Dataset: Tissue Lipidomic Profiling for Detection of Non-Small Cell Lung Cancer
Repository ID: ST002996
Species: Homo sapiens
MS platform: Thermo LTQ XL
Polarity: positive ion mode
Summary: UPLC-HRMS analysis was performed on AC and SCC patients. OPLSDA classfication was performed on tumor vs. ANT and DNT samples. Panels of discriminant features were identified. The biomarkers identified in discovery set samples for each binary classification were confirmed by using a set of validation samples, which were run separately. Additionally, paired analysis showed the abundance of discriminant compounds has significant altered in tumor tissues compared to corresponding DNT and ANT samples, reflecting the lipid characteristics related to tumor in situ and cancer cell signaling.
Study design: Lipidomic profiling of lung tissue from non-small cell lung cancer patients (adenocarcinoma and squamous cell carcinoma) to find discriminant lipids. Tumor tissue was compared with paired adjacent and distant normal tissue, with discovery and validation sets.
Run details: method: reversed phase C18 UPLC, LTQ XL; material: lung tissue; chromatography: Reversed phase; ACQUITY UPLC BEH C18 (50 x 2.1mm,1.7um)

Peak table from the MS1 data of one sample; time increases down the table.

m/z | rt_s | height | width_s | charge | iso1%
172.096 | 325 | 1.5e3 | 40 | - | -
502.838 | 325 | 1.3e3 | 12 | - | -
717.550 | 327 | 3.9e3 | 9 | - | -
226.950 | 327 | 3.8e3 | 125 | - | -
142.938 | 327 | 3.8e3 | 19 | - | -
122.080 | 327 | 1.9e3 | 12 | - | -
338.333 | 327 | 1.7e3 | 21 | - | -
229.142 | 327 | 1.7e3 | 21 | - | -
336.325 | 327 | 1.4e3 | 14 | - | -
274.276 | 330 | 5.5e3 | 33 | - | -
442.402 | 330 | 3.4e3 | 19 | - | -
778.534 | 330 | 3.1e3 | 35 | - | -
256.177 | 330 | 3.1e3 | 19 | - | -
838.555 | 332 | 6.0e3 | 14 | 1 | 47
143.081 | 332 | 4.1e3 | 33 | - | -
193.974 | 332 | 4.0e3 | 40 | - | -
194.116 | 332 | 3.6e3 | 40 | - | -
429.408 | 332 | 3.3e3 | 14 | - | -
186.221 | 332 | 3.0e3 | 106 | - | -
474.809 | 332 | 2.8e3 | 14 | - | -
619.054 | 332 | 2.7e3 | 28 | - | -
217.104 | 332 | 2.3e3 | 49 | - | -
510.336 | 332 | 2.0e3 | 19 | - | -
407.335 | 334 | 7.1e3 | 66 | - | -
488.390 | 334 | 5.8e3 | 89 | - | -
428.381 | 337 | 1.4e4 | 59 | - | -
781.563 | 337 | 6.9e3 | 14 | - | -
116.081 | 337 | 5.2e3 | 35 | - | -
176.106 | 337 | 2.6e3 | 38 | - | -
174.111 | 337 | 2.4e3 | 47 | - | -
146.081 | 337 | 2.3e3 | 35 | - | -
173.164 | 337 | 2.2e3 | 59 | - | -
149.022 | 339 | 3.6e3 | 35 | - | -
384.338 | 339 | 3.3e3 | 21 | - | -
128.070 | 339 | 3.1e3 | 151 | - | -
209.153 | 339 | 2.8e3 | 68 | - | -
216.158 | 339 | 2.3e3 | 31 | - | -
225.147 | 341 | 4.2e3 | 21 | - | -
386.253 | 341 | 3.1e3 | 40 | 2 | 50
241.818 | 341 | 2.5e3 | 47 | - | -
229.198 | 341 | 2.4e3 | 116 | - | -
179.091 | 341 | 2.4e3 | 73 | - | -
168.016 | 341 | 1.6e3 | 21 | - | -
75.061 | 344 | 5.9e4 | 9 | - | -
697.519 | 344 | 2.1e4 | 9 | - | -
697.531 | 344 | 7.5e3 | 9 | - | -
526.515 | 344 | 6.0e3 | 9 | - | -
357.246 | 344 | 4.4e3 | 12 | - | -
166.106 | 344 | 3.9e3 | 37 | - | -
315.121 | 344 | 3.9e3 | 191 | - | -
232.153 | 344 | 3.5e3 | 30 | - | -
54.106 | 344 | 3.1e3 | 12 | - | -
224.129 | 344 | 3.0e3 | 26 | - | -
126.054 | 344 | 2.8e3 | 35 | - | -
496.325 | 344 | 2.3e3 | 37 | - | -
88.584 | 344 | 1.3e3 | 21 | - | -
508.468 | 346 | 4.3e3 | 9 | - | -
110.059 | 346 | 3.7e3 | 106 | - | -
344.226 | 346 | 2.9e3 | 14 | - | -
197.496 | 346 | 2.6e3 | 19 | - | -
333.150 | 346 | 2.5e3 | 82 | - | -
121.039 | 346 | 2.3e3 | 45 | - | -
113.106 | 346 | 1.6e3 | 16 | - | -
132.002 | 346 | 1.5e3 | 16 | - | -
429.384 | 348 | 3.9e3 | 122 | - | -
408.272 | 348 | 3.6e3 | 70 | - | -
254.159 | 348 | 2.7e3 | 16 | - | -
386.356 | 348 | 2.5e3 | 16 | - | -
370.293 | 348 | 2.3e3 | 70 | - | -
80.826 | 348 | 1.7e3 | 33 | - | -
197.422 | 351 | 9.9e3 | 7 | - | -
199.318 | 351 | 3.1e3 | 21 | - | -
237.148 | 351 | 2.6e3 | 19 | - | -
158.096 | 351 | 2.4e3 | 47 | - | -
554.362 | 351 | 2.0e3 | 21 | - | -
77.952 | 353 | 5.3e4 | 9 | - | -
723.545 | 353 | 1.7e4 | 9 | 1 | 58
64.016 | 353 | 7.9e3 | 30 | - | -
776.517 | 353 | 3.8e3 | 9 | - | -
197.116 | 353 | 3.3e3 | 99 | - | -
60.063 | 353 | 3.0e3 | 21 | - | -
54.106 | 353 | 3.0e3 | 83 | - | -
315.850 | 353 | 2.9e3 | 16 | - | -
360.360 | 353 | 2.2e3 | 21 | - | -
255.158 | 353 | 2.2e3 | 19 | - | -
53.552 | 353 | 2.0e3 | 23 | - | -
106.085 | 353 | 1.5e3 | 19 | - | -
754.534 | 355 | 5.9e4 | 14 | 1 | 22
830.565 | 355 | 1.8e4 | 19 | 1 | 74
755.536 | 355 | 1.8e4 | 14 | - | -
332.147 | 355 | 1.2e4 | 143 | - | -
723.535 | 355 | 1.1e4 | 12 | - | -
728.517 | 355 | 1.1e4 | 12 | 1 | 33
370.254 | 355 | 7.3e3 | 9 | 2 | 54
726.500 | 355 | 6.1e3 | 14 | - | -
152.070 | 355 | 5.5e3 | 14 | - | -
121.119 | 355 | 4.2e3 | 80 | - | -
300.200 | 355 | 3.6e3 | 14 | - | -
429.292 | 355 | 3.0e3 | 68 | - | -
128.142 | 355 | 2.3e3 | 12 | - | -
197.335 | 355 | 2.3e3 | 14 | - | -
283.546 | 355 | 2.1e3 | 47 | - | -
65.470 | 355 | 2.0e3 | 28 | - | -
197.417 | 358 | 1.1e4 | 9 | - | -
100.075 | 358 | 4.1e3 | 30 | - | -
78.281 | 358 | 2.9e3 | 12 | - | -
283.643 | 358 | 2.1e3 | 70 | - | -
171.150 | 360 | 9.7e3 | 37 | - | -
594.480 | 360 | 5.8e3 | 12 | - | -
386.256 | 360 | 4.7e3 | 23 | 2 | 37
279.163 | 360 | 4.5e3 | 28 | - | -
138.090 | 360 | 3.3e3 | 80 | - | -
698.494 | 362 | 1.3e4 | 12 | - | -
88.075 | 365 | 4.0e4 | 61 | - | -
789.542 | 365 | 4.4e3 | 14 | - | -
705.548 | 365 | 4.3e3 | 14 | - | -
102.130 | 367 | 7.4e3 | 33 | - | -
97.075 | 367 | 4.6e3 | 56 | - | -
102.132 | 367 | 3.1e3 | 30 | - | -
262.163 | 367 | 2.4e3 | 12 | - | -
79.074 | 369 | 1.4e4 | 75 | - | -
60.080 | 372 | 5.2e4 | 120 | - | -
790.555 | 372 | 5.1e4 | 12 | 1 | 47
69.044 | 372 | 3.4e4 | 7 | - | -
540.493 | 372 | 1.4e4 | 9 | - | -
199.311 | 372 | 9.9e3 | 41 | - | -
186.045 | 372 | 8.8e3 | 23 | - | -
764.534 | 372 | 6.4e3 | 7 | - | -
808.506 | 372 | 6.3e3 | 14 | - | -
423.019 | 372 | 5.4e3 | 87 | - | -
150.112 | 372 | 5.4e3 | 14 | - | -
518.332 | 372 | 5.2e3 | 30 | - | -
474.306 | 372 | 4.1e3 | 68 | - | -
445.364 | 372 | 4.1e3 | 37 | - | -
229.198 | 372 | 4.1e3 | 18 | - | -
158.117 | 372 | 3.5e3 | 63 | - | -
240.143 | 372 | 3.3e3 | 51 | - | -
204.122 | 372 | 3.3e3 | 32 | - | -
54.115 | 372 | 3.0e3 | 21 | - | -
446.368 | 372 | 2.1e3 | 16 | - | -
199.309 | 374 | 1.0e4 | 18 | - | -
152.946 | 374 | 8.6e3 | 9 | - | -
416.362 | 374 | 6.6e3 | 9 | - | -
764.548 | 374 | 6.1e3 | 14 | - | -
338.330 | 374 | 4.2e3 | 16 | - | -
386.352 | 374 | 3.9e3 | 25 | - | -
205.073 | 376 | 1.2e4 | 25 | - | -
752.513 | 376 | 1.1e4 | 16 | - | -
431.348 | 376 | 9.2e3 | 11 | - | -
795.509 | 376 | 6.8e3 | 18 | - | -
213.017 | 376 | 4.8e3 | 16 | - | -
83.046 | 379 | 1.9e4 | 14 | - | -
170.065 | 379 | 1.8e4 | 14 | - | -
64.017 | 379 | 1.4e4 | 14 | - | -
199.313 | 379 | 1.3e4 | 43 | - | -
384.743 | 379 | 1.1e4 | 11 | 2 | 41
122.080 | 379 | 1.1e4 | 16 | - | -
65.012 | 379 | 1.0e4 | 16 | - | -
142.026 | 379 | 8.0e3 | 11 | - | -
232.048 | 379 | 6.8e3 | 20 | - | -
174.128 | 379 | 5.8e3 | 57 | - | -
197.130 | 379 | 5.5e3 | 30 | - | -
189.096 | 379 | 5.5e3 | 18 | - | -
130.085 | 379 | 4.1e3 | 35 | - | -
180.080 | 379 | 3.5e3 | 16 | - | -
68.785 | 379 | 3.3e3 | 16 | - | -
54.102 | 379 | 3.2e3 | 53 | - | -
84.063 | 381 | 5.4e4 | 9 | - | -
397.751 | 381 | 2.3e4 | 9 | 2 | 49
90.525 | 381 | 1.9e4 | 9 | - | -
422.759 | 381 | 1.8e4 | 9 | - | -
429.395 | 381 | 1.3e4 | 16 | 2 | 67
509.373 | 381 | 1.2e4 | 9 | - | -
184.072 | 381 | 1.0e4 | 16 | - | -
81.987 | 381 | 9.5e3 | 14 | - | -
238.004 | 381 | 8.9e3 | 14 | - | -
402.375 | 381 | 8.8e3 | 14 | - | -
386.374 | 381 | 7.7e3 | 14 | - | -
62.059 | 381 | 6.3e3 | 89 | - | -
156.076 | 381 | 6.2e3 | 9 | - | -
255.943 | 381 | 6.0e3 | 18 | - | -
54.108 | 381 | 5.6e3 | 37 | - | -
172.134 | 381 | 5.4e3 | 35 | - | -
237.090 | 381 | 5.4e3 | 14 | - | -
54.114 | 381 | 5.2e3 | 43 | - | -
106.049 | 381 | 5.0e3 | 11 | - | -
83.075 | 381 | 3.4e3 | 14 | - | -
65.471 | 381 | 2.4e3 | 25 | - | -
89.620 | 383 | 2.8e4 | 9 | - | -
778.529 | 383 | 2.3e4 | 11 | 1 | 41
677.554 | 383 | 2.3e4 | 14 | 1 | 29
142.937 | 383 | 1.1e4 | 23 | - | -
218.973 | 383 | 1.0e4 | 14 | - | -
402.370 | 383 | 9.7e3 | 16 | - | -
70.936 | 383 | 9.3e3 | 16 | - | -
201.007 | 383 | 8.1e3 | 11 | - | -
967.268 | 383 | 7.8e3 | 23 | - | -
619.053 | 383 | 6.7e3 | 23 | - | -
147.112 | 383 | 5.3e3 | 9 | - | -
168.062 | 383 | 5.3e3 | 20 | - | -
241.820 | 383 | 5.2e3 | 23 | - | -
116.070 | 383 | 5.1e3 | 16 | - | -
315.846 | 383 | 5.1e3 | 23 | - | -
408.307 | 383 | 4.2e3 | 18 | - | -
82.702 | 383 | 4.0e3 | 9 | - | -
53.552 | 383 | 4.0e3 | 43 | - | -
145.016 | 383 | 3.8e3 | 37 | - | -
151.034 | 383 | 3.8e3 | 48 | - | -
220.038 | 383 | 3.7e3 | 18 | - | -
78.960 | 383 | 3.1e3 | 85 | - | -
283.643 | 383 | 2.9e3 | 34 | - | -
64.014 | 385 | 5.0e4 | 18 | - | -
832.578 | 385 | 1.0e4 | 14 | - | -
832.591 | 385 | 7.1e3 | 11 | - | -
790.566 | 385 | 5.2e3 | 20 | - | -
191.066 | 385 | 4.1e3 | 25 | - | -
1229.919 | 385 | 3.8e3 | 11 | - | -
214.090 | 385 | 3.5e3 | 37 | - | -
1142.298 | 385 | 3.1e3 | 18 | - | -
213.004 | 388 | 1.5e4 | 7 | - | -
220.933 | 388 | 1.4e4 | 7 | - | -
301.139 | 388 | 1.3e4 | 11 | - | -
391.288 | 388 | 1.3e4 | 25 | - | -
193.973 | 388 | 1.1e4 | 14 | - | -
738.503 | 388 | 9.1e3 | 9 | - | -
705.529 | 388 | 8.0e3 | 18 | - | -
215.069 | 388 | 7.5e3 | 20 | - | -
152.946 | 388 | 5.9e3 | 25 | - | -
282.904 | 388 | 4.9e3 | 9 | - | -
386.257 | 388 | 4.3e3 | 18 | - | -
199.324 | 388 | 4.3e3 | 32 | - | -
283.935 | 388 | 3.1e3 | 80 | - | -
283.449 | 388 | 2.8e3 | 30 | - | -
60.080 | 390 | 5.3e4 | 71 | - | -
139.049 | 390 | 4.7e4 | 16 | - | -
413.263 | 390 | 9.1e3 | 39 | - | -
196.117 | 390 | 6.1e3 | 41 | - | -
150.111 | 390 | 5.0e3 | 48 | - | -
59.061 | 390 | 3.7e3 | 20 | - | -
517.344 | 390 | 2.7e3 | 16 | - | -
116.142 | 392 | 2.7e4 | 66 | - | -
231.115 | 392 | 5.1e3 | 74 | - | -
244.192 | 392 | 4.6e3 | 34 | - | -
172.151 | 392 | 4.0e3 | 78 | - | -
429.291 | 392 | 3.2e3 | 16 | - | -
191.062 | 392 | 2.7e3 | 21 | - | -
88.075 | 394 | 4.1e4 | 43 | - | -
130.158 | 394 | 2.8e4 | 64 | - | -
88.111 | 394 | 1.4e4 | 32 | - | -
442.397 | 394 | 6.0e3 | 23 | - | -
318.298 | 394 | 5.4e3 | 69 | - | -
53.550 | 394 | 4.1e3 | 59 | - | -
692.517 | 397 | 5.4e4 | 11 | 1 | 31
876.554 | 397 | 3.6e4 | 11 | 1 | 57
807.578 | 397 | 2.5e4 | 11 | - | -
197.419 | 397 | 2.1e4 | 27 | - | -
428.380 | 397 | 1.3e4 | 11 | - | -
421.028 | 397 | 1.0e4 | 59 | - | -
198.131 | 397 | 5.8e3 | 96 | - | -
54.112 | 397 | 3.8e3 | 43 | - | -
60.454 | 397 | 3.7e3 | 57 | - | -
711.536 | 399 | 9.8e3 | 11 | - | -
619.037 | 399 | 5.9e3 | 21 | - | -
173.164 | 399 | 4.5e3 | 27 | - | -
137.045 | 399 | 4.5e3 | 73 | - | -
338.330 | 399 | 4.1e3 | 50 | - | -
138.090 | 399 | 3.7e3 | 18 | - | -
283.546 | 399 | 3.1e3 | 43 | - | -
68.782 | 399 | 2.7e3 | 27 | - | -
87.065 | 401 | 3.6e4 | 11 | - | -
902.569 | 401 | 3.2e4 | 16 | 1 | 66
804.546 | 401 | 2.5e4 | 14 | 1 | 72
721.579 | 401 | 2.0e4 | 11 | 1 | 38
236.112 | 401 | 5.6e3 | 46 | - | -
96.043 | 401 | 5.4e3 | 36 | - | -
197.499 | 401 | 3.4e3 | 14 | - | -
369.349 | 404 | 3.1e4 | 21 | 1 | 24
421.022 | 404 | 2.2e4 | 39 | 1 | 15
784.506 | 404 | 1.9e4 | 9 | - | -
782.591 | 404 | 1.9e4 | 11 | - | -
782.539 | 404 | 1.5e4 | 9 | - | -
782.605 | 404 | 1.0e4 | 11 | - | -
430.279 | 404 | 7.4e3 | 41 | - | -
186.045 | 404 | 6.3e3 | 11 | - | -
232.048 | 404 | 4.7e3 | 50 | - | -
187.125 | 404 | 4.6e3 | 66 | - | -
315.837 | 404 | 4.0e3 | 21 | - | -
333.150 | 404 | 3.1e3 | 18 | - | -
59.574 | 406 | 5.3e4 | 11 | - | -
765.520 | 406 | 8.8e3 | 27 | - | -
540.154 | 406 | 8.0e3 | 14 | - | -
714.503 | 406 | 7.7e3 | 16 | - | -
810.522 | 406 | 7.3e3 | 16 | - | -
72.080 | 406 | 6.1e3 | 27 | - | -
100.075 | 406 | 5.2e3 | 57 | - | -
764.555 | 406 | 4.4e3 | 11 | - | -
240.143 | 406 | 3.9e3 | 59 | - | -
1111.671 | 406 | 3.6e3 | 50 | - | -
116.106 | 406 | 3.3e3 | 37 | - | -
158.116 | 406 | 2.9e3 | 18 | - | -
142.026 | 406 | 2.5e3 | 9 | - | -
60.044 | 408 | 5.5e4 | 36 | - | -
718.533 | 408 | 3.8e4 | 23 | 1 | 31
407.329 | 408 | 1.3e4 | 200 | - | -
136.061 | 408 | 8.4e3 | 89 | - | -
246.169 | 408 | 4.8e3 | 50 | - | -
151.096 | 410 | 3.1e4 | 48 | - | -
768.548 | 410 | 2.6e4 | 14 | 1 | 52
852.554 | 410 | 2.6e4 | 11 | 1 | 45
738.534 | 410 | 1.0e4 | 14 | - | -
832.589 | 410 | 9.7e3 | 18 | 1 | 66
171.150 | 410 | 7.9e3 | 23 | - | -
715.571 | 410 | 7.8e3 | 14 | 1 | 38
168.124 | 410 | 5.9e3 | 37 | - | -
326.268 | 410 | 4.0e3 | 27 | - | -
110.059 | 410 | 3.5e3 | 66 | - | -
143.081 | 410 | 2.7e3 | 9 | - | -
738.520 | 413 | 1.5e4 | 16 | 1 | 60
339.343 | 413 | 5.5e3 | 16 | - | -
422.300 | 413 | 4.7e3 | 30 | - | -
153.101 | 413 | 4.1e3 | 44 | - | -
118.085 | 415 | 2.8e4 | 71 | - | -
788.537 | 415 | 9.5e3 | 11 | 1 | 57
740.552 | 415 | 6.9e3 | 14 | - | -
429.878 | 415 | 6.3e3 | 11 | 2 | 76
209.152 | 415 | 5.7e3 | 23 | - | -
167.014 | 415 | 5.3e3 | 25 | - | -
488.391 | 415 | 4.0e3 | 55 | - | -
229.198 | 415 | 3.0e3 | 14 | - | -
59.048 | 417 | 4.1e4 | 82 | - | -
738.502 | 417 | 1.5e4 | 11 | 1 | 54
392.289 | 417 | 8.2e3 | 59 | - | -
188.127 | 417 | 3.9e3 | 48 | - | -
429.369 | 420 | 3.9e4 | 14 | 1 | 44
760.507 | 420 | 3.7e4 | 14 | 1 | 33
878.569 | 420 | 2.9e4 | 14 | 1 | 41
814.554 | 420 | 1.2e4 | 14 | 1 | 79
1194.812 | 420 | 8.8e3 | 9 | - | -
430.371 | 420 | 7.4e3 | 14 | - | -
338.344 | 420 | 5.6e3 | 21 | - | -
452.292 | 420 | 5.6e3 | 23 | - | -
794.565 | 420 | 5.3e3 | 27 | - | -
144.101 | 420 | 4.6e3 | 34 | - | -
518.333 | 420 | 4.1e3 | 18 | - | -
245.098 | 420 | 2.7e3 | 14 | - | -
328.282 | 422 | 8.2e3 | 48 | - | -
766.568 | 422 | 6.8e3 | 14 | - | -
146.080 | 422 | 5.7e3 | 66 | - | -
485.356 | 422 | 5.6e3 | 11 | - | -
54.105 | 422 | 4.7e3 | 23 | - | -
228.197 | 422 | 3.4e3 | 25 | - | -
452.358 | 422 | 2.7e3 | 16 | - | -
262.163 | 422 | 2.4e3 | 14 | - | -
429.375 | 424 | 9.7e3 | 14 | - | -
772.523 | 424 | 8.6e3 | 14 | 1 | 52
496.318 | 424 | 5.0e3 | 64 | - | -
315.121 | 424 | 4.7e3 | 34 | - | -
97.075 | 424 | 3.5e3 | 37 | - | -
194.116 | 424 | 2.6e3 | 27 | - | -
84.063 | 426 | 2.3e4 | 14 | - | -
786.523 | 426 | 1.2e4 | 16 | 1 | 30
74.096 | 426 | 5.9e3 | 59 | - | -
517.342 | 426 | 4.7e3 | 30 | - | -
149.022 | 426 | 4.1e3 | 27 | - | -
524.566 | 426 | 3.2e3 | 25 | - | -
174.128 | 426 | 3.2e3 | 21 | - | -
740.517 | 429 | 2.7e4 | 11 | 1 | 39
114.090 | 429 | 7.4e3 | 59 | - | -
232.153 | 429 | 3.7e3 | 30 | - | -
197.507 | 429 | 3.5e3 | 16 | - | -
730.534 | 431 | 3.9e4 | 16 | 1 | 44
407.335 | 431 | 6.0e3 | 39 | - | -
413.269 | 431 | 5.4e3 | 28 | - | -
121.124 | 431 | 5.0e3 | 34 | - | -
790.577 | 431 | 4.5e3 | 16 | - | -
619.013 | 431 | 4.3e3 | 14 | - | -
143.081 | 431 | 3.7e3 | 21 | - | -
169.121 | 431 | 3.4e3 | 16 | - | -
241.804 | 431 | 3.3e3 | 14 | - | -
189.096 | 431 | 2.5e3 | 18 | - | -
828.545 | 433 | 2.0e4 | 11 | 1 | 58
225.195 | 433 | 5.0e3 | 57 | - | -
187.046 | 433 | 3.0e3 | 23 | - | -
210.132 | 433 | 3.0e3 | 11 | - | -
191.055 | 433 | 2.2e3 | 14 | - | -
764.539 | 436 | 4.7e4 | 11 | 1 | 54
89.731 | 436 | 2.8e4 | 9 | - | -
197.429 | 436 | 1.8e4 | 16 | - | -
214.088 | 436 | 9.8e3 | 82 | - | -
809.568 | 436 | 8.2e3 | 11 | - | -
1229.954 | 436 | 5.3e3 | 23 | - | -
239.148 | 436 | 5.3e3 | 18 | - | -
180.079 | 436 | 4.7e3 | 39 | - | -
840.570 | 436 | 3.8e3 | 23 | - | -
258.170 | 436 | 3.5e3 | 21 | - | -
260.184 | 436 | 2.9e3 | 14 | - | -
770.565 | 438 | 1.8e4 | 16 | 1 | 52
783.576 | 438 | 1.5e4 | 11 | - | -
764.564 | 438 | 8.2e3 | 16 | - | -
227.163 | 438 | 6.7e3 | 64 | - | -
